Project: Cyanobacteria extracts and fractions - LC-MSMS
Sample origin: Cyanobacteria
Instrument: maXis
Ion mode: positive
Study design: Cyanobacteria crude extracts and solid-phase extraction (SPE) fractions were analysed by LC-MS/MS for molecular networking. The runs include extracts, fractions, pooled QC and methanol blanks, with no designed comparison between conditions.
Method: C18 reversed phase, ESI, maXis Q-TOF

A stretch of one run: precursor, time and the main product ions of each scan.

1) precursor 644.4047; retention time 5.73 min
Mass | 644.404 | 607.384 | 607.888 | 133.062 | 641.396 | 641.899 | 608.385 | 166.069 | 333.178 | 177.091 | 89.031
abundance | 100 | 4 | 2 | 2 | 2 | 1 | 1 | 1 | 1 | 1 | 1

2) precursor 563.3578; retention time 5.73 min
Mass | 563.357 | 560.348 | 133.062 | 560.846 | 89.030 | 177.091 | 144.054 | 560.006 | 561.356 | 289.149 | 166.071
abundance | 100 | 3 | 2 | 1 | 1 | 1 | 1 | 1 | 1 | 1 | 1

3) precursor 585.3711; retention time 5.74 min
Mass | 585.371 | 582.862 | 89.031 | 582.361 | 133.062 | 177.093 | 583.368 | 289.153 | 124.055 | 144.053 | 558.014 | 166.070 | 333.175
abundance | 100 | 2 | 2 | 2 | 2 | 1 | 1 | 1 | 1 | 1 | 1 | 1 | 1

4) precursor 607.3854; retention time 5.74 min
Mass | 607.384 | 133.062 | 604.373 | 177.092 | 586.346 | 89.031 | 604.874 | 333.178 | 605.381 | 188.085 | 144.054 | 586.846 | 166.067 | 541.342
abundance | 100 | 2 | 1 | 1 | 1 | 1 | 1 | 1 | 1 | 1 | 1 | 1 | 1 | 1

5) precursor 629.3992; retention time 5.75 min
Mass | 629.398 | 608.358 | 600.378 | 133.061 | 626.390 | 608.860 | 177.092 | 626.893 | 600.878 | 89.031 | 144.054 | 609.360 | 563.857 | 627.395 | 563.362 | 586.350
abundance | 100 | 3 | 3 | 2 | 2 | 2 | 1 | 1 | 1 | 1 | 1 | 1 | 1 | 1 | 1 | 1

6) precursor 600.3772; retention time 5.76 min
Mass | 600.377 | 597.367 | 597.869 | 133.062 | 89.030 | 563.357 | 177.092 | 563.858 | 598.369
abundance | 100 | 2 | 1 | 1 | 1 | 1 | 1 | 1 | 1

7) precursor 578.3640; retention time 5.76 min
Mass | 578.363 | 575.353 | 133.062 | 575.856 | 89.030 | 177.092 | 576.356
abundance | 100 | 2 | 2 | 2 | 1 | 1 | 1

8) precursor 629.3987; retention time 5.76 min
Mass | 629.398 | 600.375 | 608.359 | 133.061 | 626.390 | 177.092 | 626.892 | 608.860 | 89.030 | 600.880 | 166.069
abundance | 100 | 2 | 2 | 2 | 1 | 1 | 1 | 1 | 1 | 1 | 1

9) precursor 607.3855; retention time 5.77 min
Mass | 607.385 | 586.344 | 133.062 | 578.364 | 604.374 | 604.881 | 89.031 | 586.846 | 578.866 | 177.092 | 605.381 | 564.833
abundance | 100 | 3 | 2 | 2 | 2 | 1 | 1 | 1 | 1 | 1 | 1 | 1

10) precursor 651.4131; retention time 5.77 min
Mass | 651.412 | 133.062 | 648.399 | 177.092 | 89.031 | 648.906 | 585.871 | 585.374 | 649.426
abundance | 100 | 2 | 1 | 1 | 1 | 1 | 1 | 1 | 1

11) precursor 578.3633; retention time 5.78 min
Mass | 578.363 | 575.351 | 575.854 | 133.061 | 89.031 | 576.354 | 177.092
abundance | 100 | 2 | 2 | 1 | 1 | 1 | 1

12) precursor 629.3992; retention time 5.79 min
Mass | 629.398 | 626.392 | 133.062 | 89.030 | 626.892 | 177.091 | 627.394
abundance | 100 | 2 | 1 | 1 | 1 | 1 | 1

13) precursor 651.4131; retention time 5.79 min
Mass | 651.412 | 133.061 | 648.402 | 648.908 | 177.093 | 89.030 | 85.072 | 585.372 | 649.412
abundance | 100 | 1 | 1 | 1 | 1 | 1 | 1 | 1 | 1

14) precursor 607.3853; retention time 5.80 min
Mass | 607.384 | 133.061 | 604.376 | 604.879 | 177.092 | 89.031 | 578.374
abundance | 100 | 2 | 2 | 1 | 1 | 1 | 1

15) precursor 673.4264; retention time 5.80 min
Mass | 673.425 | 133.063 | 670.451 | 670.953 | 670.924 | 607.381 | 177.093 | 671.451 | 607.886 | 144.054 | 89.030
abundance | 100 | 3 | 2 | 2 | 2 | 1 | 1 | 1 | 1 | 1 | 1

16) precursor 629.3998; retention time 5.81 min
Mass | 629.399 | 626.389 | 133.062 | 626.890 | 89.030 | 177.093 | 627.386
abundance | 100 | 2 | 1 | 1 | 1 | 1 | 1

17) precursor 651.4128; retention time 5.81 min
Mass | 651.412 | 133.062 | 648.408 | 648.902 | 89.031 | 585.371 | 177.093 | 649.409 | 585.874
abundance | 100 | 2 | 2 | 1 | 1 | 1 | 1 | 1 | 1

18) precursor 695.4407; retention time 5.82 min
Mass | 695.439 | 133.060 | 692.428 | 692.936 | 89.031 | 693.457 | 177.092 | 629.396 | 166.073 | 629.896
abundance | 100 | 3 | 1 | 1 | 1 | 1 | 1 | 1 | 1 | 1

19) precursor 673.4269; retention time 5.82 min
Mass | 673.426 | 133.062 | 89.031 | 177.092 | 670.423 | 671.437 | 670.937 | 607.389 | 144.053 | 221.123
abundance | 100 | 3 | 2 | 2 | 1 | 1 | 1 | 1 | 1 | 1

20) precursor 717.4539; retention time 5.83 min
Mass | 717.452 | 133.062 | 177.094 | 714.442 | 651.417 | 89.031 | 651.910 | 715.451 | 188.086 | 166.069 | 221.120 | 87.016 | 714.955 | 659.398 | 652.415 | 134.065
abundance | 100 | 2 | 2 | 1 | 1 | 1 | 1 | 1 | 1 | 1 | 1 | 1 | 1 | 1 | 1 | 1

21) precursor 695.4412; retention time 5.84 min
Mass | 695.439 | 133.062 | 177.091 | 692.430 | 89.030 | 692.949 | 144.053 | 166.069 | 333.180 | 124.055
abundance | 100 | 3 | 2 | 1 | 1 | 1 | 1 | 1 | 1 | 1

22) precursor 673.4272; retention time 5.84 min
Mass | 673.426 | 133.061 | 177.090 | 89.030 | 670.417 | 670.928 | 221.119 | 671.432 | 124.056 | 144.056 | 166.066
abundance | 100 | 2 | 1 | 1 | 1 | 1 | 1 | 1 | 1 | 1 | 1

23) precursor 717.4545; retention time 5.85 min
Mass | 717.453 | 133.062 | 177.092 | 651.414 | 89.030 | 651.910 | 714.453 | 715.458 | 714.974 | 144.053 | 166.068 | 377.202 | 183.191 | 714.949 | 333.177 | 210.100 | 85.070
abundance | 100 | 3 | 2 | 2 | 2 | 1 | 1 | 1 | 1 | 1 | 1 | 1 | 1 | 1 | 1 | 1 | 1

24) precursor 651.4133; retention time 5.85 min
Mass | 651.412 | 133.061 | 648.402 | 177.093 | 603.700 | 155.077 | 648.898 | 89.031 | 585.868 | 188.079 | 649.462 | 221.123 | 87.016 | 85.071 | 346.902
abundance | 100 | 4 | 2 | 2 | 1 | 1 | 1 | 1 | 1 | 1 | 1 | 1 | 1 | 1 | 1

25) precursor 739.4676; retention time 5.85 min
Mass | 739.467 | 133.061 | 673.429 | 737.493 | 673.926 | 89.031 | 168.082 | 166.070 | 644.017 | 177.091 | 736.460 | 188.085 | 674.424 | 736.951 | 333.178 | 737.951 | 640.325 | 183.195 | 262.906 | 695.938 | 155.078 | 385.253 | 215.098 | 736.512 | 194.921 | 652.713 | 146.072 | 695.448
abundance | 100 | 4 | 2 | 2 | 2 | 2 | 1 | 1 | 1 | 1 | 1 | 1 | 1 | 1 | 1 | 1 | 1 | 1 | 1 | 1 | 1 | 1 | 1 | 1 | 1 | 1 | 1 | 1

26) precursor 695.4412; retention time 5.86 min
Mass | 695.439 | 133.062 | 177.093 | 89.031 | 692.428 | 102.040 | 692.958 | 166.068 | 693.456 | 221.124 | 629.397 | 629.905 | 289.150 | 144.055 | 80.025 | 692.278 | 127.122 | 267.163 | 593.354 | 210.099 | 692.073
abundance | 100 | 3 | 2 | 2 | 1 | 1 | 1 | 1 | 1 | 1 | 1 | 1 | 1 | 1 | 1 | 1 | 1 | 1 | 1 | 1 | 1

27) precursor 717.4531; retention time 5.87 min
Mass | 717.453 | 133.063 | 89.031 | 177.092 | 221.126 | 188.081 | 144.052 | 254.130 | 651.407 | 226.936 | 633.429 | 680.423 | 651.929 | 150.071 | 183.190 | 623.745 | 132.068 | 659.902 | 714.420 | 714.926
abundance | 100 | 2 | 2 | 2 | 1 | 1 | 1 | 1 | 1 | 1 | 1 | 1 | 1 | 1 | 1 | 1 | 1 | 1 | 1 | 1

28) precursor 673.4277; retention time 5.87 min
Mass | 673.426 | 133.061 | 102.041 | 670.425 | 652.730 | 89.029 | 177.088 | 87.009 | 166.067 | 363.290 | 617.244 | 262.910 | 517.764 | 512.764 | 622.027
abundance | 100 | 2 | 2 | 2 | 1 | 1 | 1 | 1 | 1 | 1 | 1 | 1 | 1 | 1 | 1

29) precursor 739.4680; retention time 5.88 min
Mass | 739.468 | 737.512 | 177.093 | 133.060 | 168.082 | 89.030 | 166.072 | 673.422 | 736.463 | 644.010 | 737.420 | 134.065 | 720.058 | 251.125 | 736.958 | 316.899 | 377.216 | 673.926 | 401.004 | 427.193 | 289.157
abundance | 100 | 6 | 4 | 3 | 2 | 2 | 2 | 2 | 2 | 2 | 2 | 1 | 1 | 1 | 1 | 1 | 1 | 1 | 1 | 1 | 1

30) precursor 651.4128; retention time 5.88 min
Mass | 651.412 | 649.445 | 71.054 | 177.095 | 513.264 | 648.444 | 633.049 | 89.029 | 608.381 | 608.032 | 648.405 | 510.903 | 534.474
abundance | 100 | 9 | 3 | 3 | 2 | 2 | 2 | 2 | 2 | 2 | 2 | 2 | 2
